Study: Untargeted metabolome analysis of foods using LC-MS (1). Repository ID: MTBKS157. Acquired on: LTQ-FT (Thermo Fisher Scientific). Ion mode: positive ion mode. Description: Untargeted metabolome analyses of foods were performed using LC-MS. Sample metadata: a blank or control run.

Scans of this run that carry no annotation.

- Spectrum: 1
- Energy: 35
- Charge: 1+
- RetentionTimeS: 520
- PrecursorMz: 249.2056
#mz  Int.
172.9670  100
114.9102  23
230.9571  9
174.9900  8
202.9186  6
116.9431  5
205.0816  3
209.0004  3
221.1164  3
191.2228  2
132.9964  2
206.8569  1
END

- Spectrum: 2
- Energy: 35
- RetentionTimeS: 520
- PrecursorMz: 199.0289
#mz  Int.
157.8709  100
111.0551  13
181.1364  11
96.9891  11
82.9841  9
163.1180  8
106.9566  7
120.9425  7
92.9028  7
124.8880  7
108.9445  5
142.0649  4
100.0155  4
71.0252  3
178.8442  2
113.0402  2
145.0580  2
122.9437  2
END

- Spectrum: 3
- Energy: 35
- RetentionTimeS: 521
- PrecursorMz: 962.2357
#mz  Int.
951.4758  100
641.7278  75
END

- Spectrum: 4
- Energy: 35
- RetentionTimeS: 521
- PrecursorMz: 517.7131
#mz  Int.
496.7162  100
472.3041  56
481.1693  39
207.1130  18
219.2252  15
END

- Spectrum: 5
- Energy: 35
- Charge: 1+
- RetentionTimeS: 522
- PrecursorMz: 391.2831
#mz  Int.
149.9759  100
148.8954  53
279.9336  45
167.9950  22
336.0457  19
375.0883  16
278.7071  15
213.2534  7
261.9362  5
260.1901  2
END

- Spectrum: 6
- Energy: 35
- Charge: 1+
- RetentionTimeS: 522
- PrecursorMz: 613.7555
#mz  Int.
596.2313  100
371.9608  62
511.3490  23
END

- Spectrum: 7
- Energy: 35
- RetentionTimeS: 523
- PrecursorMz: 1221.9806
#mz  Int.
1090.0676  100
866.8663  27
1091.1284  21
977.8208  20
990.2012  19
778.1787  13
866.1655  11
1065.3831  10
890.1650  8
666.1948  6
646.1134  4
551.9700  2
546.0935  2
877.4486  1
END

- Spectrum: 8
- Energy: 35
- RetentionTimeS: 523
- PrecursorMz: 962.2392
#mz  Int.
300.2384  100
882.5333  53
508.3740  51
END

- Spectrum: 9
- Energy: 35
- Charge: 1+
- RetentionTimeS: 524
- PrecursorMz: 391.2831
#mz  Int.
148.9646  100
279.9951  95
166.9380  37
278.9588  35
149.9868  22
375.3053  18
356.3162  15
346.9383  14
259.7588  7
END

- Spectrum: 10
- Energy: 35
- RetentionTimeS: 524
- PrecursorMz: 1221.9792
#mz  Int.
1090.0366  100
990.0890  51
878.1246  29
1091.0486  18
978.0697  17
766.1264  15
991.0010  14
890.0599  13
879.1294  8
778.2040  8
970.3976  5
899.2299  4
1074.1311  4
979.1591  3
666.9196  3
779.0602  3
1201.7465  3
443.1907  3
END

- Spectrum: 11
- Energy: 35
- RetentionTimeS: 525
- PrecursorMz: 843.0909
#mz  Int.
825.1655  100
END

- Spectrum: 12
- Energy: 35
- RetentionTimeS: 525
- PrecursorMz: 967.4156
#mz  Int.
458.6460  100
633.8246  61
END
